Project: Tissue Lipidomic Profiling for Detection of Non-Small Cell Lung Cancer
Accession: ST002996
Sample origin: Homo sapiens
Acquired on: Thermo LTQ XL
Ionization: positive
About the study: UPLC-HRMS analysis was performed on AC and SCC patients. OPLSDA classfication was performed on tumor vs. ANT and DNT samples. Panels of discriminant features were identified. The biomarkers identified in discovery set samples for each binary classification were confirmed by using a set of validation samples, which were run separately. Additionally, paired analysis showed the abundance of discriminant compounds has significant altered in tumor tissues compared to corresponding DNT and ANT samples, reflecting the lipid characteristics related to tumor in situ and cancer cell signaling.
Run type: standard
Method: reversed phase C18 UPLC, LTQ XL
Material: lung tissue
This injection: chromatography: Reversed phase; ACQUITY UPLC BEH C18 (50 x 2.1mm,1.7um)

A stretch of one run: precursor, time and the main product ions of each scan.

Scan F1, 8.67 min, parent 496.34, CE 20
429.8202 100
283.7378 90
133.1461 72
140.9746 67
56.9042 67
336.6617 63
480.5563 62
219.9462 61
242.2030 60
114.9090 60

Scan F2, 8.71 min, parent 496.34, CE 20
283.7368 100
199.2158 38
393.7072 36
303.8857 36
102.0876 35
290.1466 35
211.8693 34
255.0957 34
429.8239 34
61.9860 34

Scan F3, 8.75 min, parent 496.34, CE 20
283.7377 100
429.8225 76
253.2725 50
56.9121 50
71.8843 47
141.1557 46
171.0444 45
162.9139 45
277.1229 45
288.8731 45

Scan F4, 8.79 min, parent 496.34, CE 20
283.7370 100
429.8340 46
479.3586 42
243.8042 41
185.9916 41
119.0793 38
130.9980 37
116.9688 36
127.9936 36
233.9766 34

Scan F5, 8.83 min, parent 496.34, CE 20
429.8345 100
283.7356 79
280.2383 63
309.2272 58
126.1337 55
52.9803 54
399.1681 54
184.0597 53
152.1353 51
82.0942 50

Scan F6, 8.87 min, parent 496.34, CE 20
283.7368 100
62.0199 34
70.9347 33
269.8401 30
154.8641 29
285.1177 29
63.0523 28
312.0043 28
249.0119 27
50.9521 26

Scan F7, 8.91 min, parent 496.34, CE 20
283.7374 100
149.1271 63
74.0200 52
477.7098 52
164.9601 50
299.9478 49
63.9906 48
275.7277 47
73.0325 46
394.3245 45

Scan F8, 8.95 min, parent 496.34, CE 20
283.7367 100
165.8601 55
461.1969 52
196.0408 48
463.4529 47
210.1799 46
263.2197 45
131.0743 44
291.3343 44
110.8880 43

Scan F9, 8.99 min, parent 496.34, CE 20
283.7372 100
71.0249 57
272.9612 50
113.9680 49
425.8727 47
154.1177 46
383.6779 45
264.9132 44
57.0827 44
101.0706 43

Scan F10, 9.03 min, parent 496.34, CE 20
283.7380 100
218.2316 78
373.2751 72
210.9186 71
51.0688 71
130.8492 69
108.9766 67
92.0736 63
444.8795 63
252.9496 62

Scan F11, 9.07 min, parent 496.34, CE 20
283.7375 100
429.8235 56
72.0268 48
53.9008 40
410.4465 40
236.8170 39
180.1274 38
387.8593 36
439.9155 35
64.0373 35

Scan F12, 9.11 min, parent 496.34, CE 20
283.7388 100
465.9731 79
58.9895 77
362.3674 76
171.1055 74
180.9901 73
52.0599 72
306.3461 69
56.0087 68
316.7191 68

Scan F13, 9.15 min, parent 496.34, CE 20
283.7367 100
442.5385 72
338.3250 67
386.6644 63
287.9518 63
431.8417 60
71.0686 57
178.0336 57
68.9527 56
418.8220 55

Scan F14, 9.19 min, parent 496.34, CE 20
283.7373 100
429.8216 35
70.9746 34
100.8536 33
59.9414 33
153.8978 33
249.2296 32
150.8712 32
102.0604 31
88.9088 30

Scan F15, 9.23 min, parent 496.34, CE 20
283.7368 100
187.0627 38
80.9043 33
66.0951 33
191.0813 31
403.7419 31
110.9810 30
233.7627 29
96.9106 27
66.0311 27

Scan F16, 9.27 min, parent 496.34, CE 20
283.7380 100
84.9910 39
70.9349 39
62.0024 38
148.0654 38
391.0236 36
91.0241 36
105.0370 36
187.0191 36
340.1013 35

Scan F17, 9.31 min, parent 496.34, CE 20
283.7373 100
53.9995 52
177.0822 52
429.8210 49
93.1169 44
135.0508 43
315.7910 43
416.8604 43
209.1258 42
169.0714 42

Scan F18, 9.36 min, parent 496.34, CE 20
283.7365 100
231.0188 47
71.9539 47
487.1206 47
158.0510 46
304.9896 45
482.0842 43
110.9406 40
378.8830 40
155.0848 40

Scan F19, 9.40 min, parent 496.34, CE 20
283.7371 100
442.5358 66
446.8333 53
389.1053 52
204.1425 51
325.3145 50
473.9720 49
452.2746 49
107.8720 48
315.7798 47

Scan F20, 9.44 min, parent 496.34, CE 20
283.7366 100
384.3407 49
300.8516 47
378.3739 46
253.8718 46
163.8432 45
108.8542 45
369.9485 44
327.1183 43
179.2267 42

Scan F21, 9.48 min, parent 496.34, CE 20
283.7367 100
116.0526 54
344.4207 52
96.1002 47
159.2096 45
75.9394 44
101.0841 44
75.0112 44
434.7901 44
81.9574 43

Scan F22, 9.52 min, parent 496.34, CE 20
283.7372 100
429.8267 79
259.1462 63
442.5243 62
408.9532 61
252.3155 60
53.9709 59
333.2682 59
80.9732 58
162.2092 58

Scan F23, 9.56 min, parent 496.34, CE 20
283.7376 100
429.8107 64
430.3979 64
301.8745 63
243.0961 57
441.9201 53
66.0042 51
85.0076 50
68.9864 50
110.0614 50

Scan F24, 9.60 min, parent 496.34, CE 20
283.7379 100
70.9345 55
462.0934 41
131.0246 36
310.3419 34
394.8998 33
242.8334 33
328.7758 33
326.3003 31
345.2450 31

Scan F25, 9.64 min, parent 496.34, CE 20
283.7365 100
235.9611 31
259.0848 30
188.1331 30
53.9856 29
55.9742 28
211.9195 27
134.0488 27
125.0791 27
211.8290 26

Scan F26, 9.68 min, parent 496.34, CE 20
283.7372 100
104.9637 50
360.6884 47
429.8034 42
68.0327 42
185.0186 41
392.3941 41
268.9753 41
109.0287 41
205.9780 40

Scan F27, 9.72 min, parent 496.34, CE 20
283.7377 100
102.8696 59
201.0140 51
75.0221 50
127.1226 48
403.0237 46
131.8513 46
105.9492 44
52.9596 43
180.0222 43

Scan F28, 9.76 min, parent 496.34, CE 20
283.7361 100
305.8786 64
102.8911 58
294.7735 58
84.9087 58
65.9389 57
171.2228 57
96.1021 56
87.8995 56
202.1227 55

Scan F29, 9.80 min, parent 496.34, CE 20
283.7371 100
429.7921 54
61.9306 43
491.0747 42
96.9357 42
53.9834 39
396.0495 38
282.9250 37
65.9005 37
168.9363 36

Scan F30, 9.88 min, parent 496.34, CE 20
283.7377 100
322.9613 55
167.2064 52
53.9963 51
429.7965 49
140.0971 47
406.7462 47
78.9433 46
161.8599 46
99.8672 45
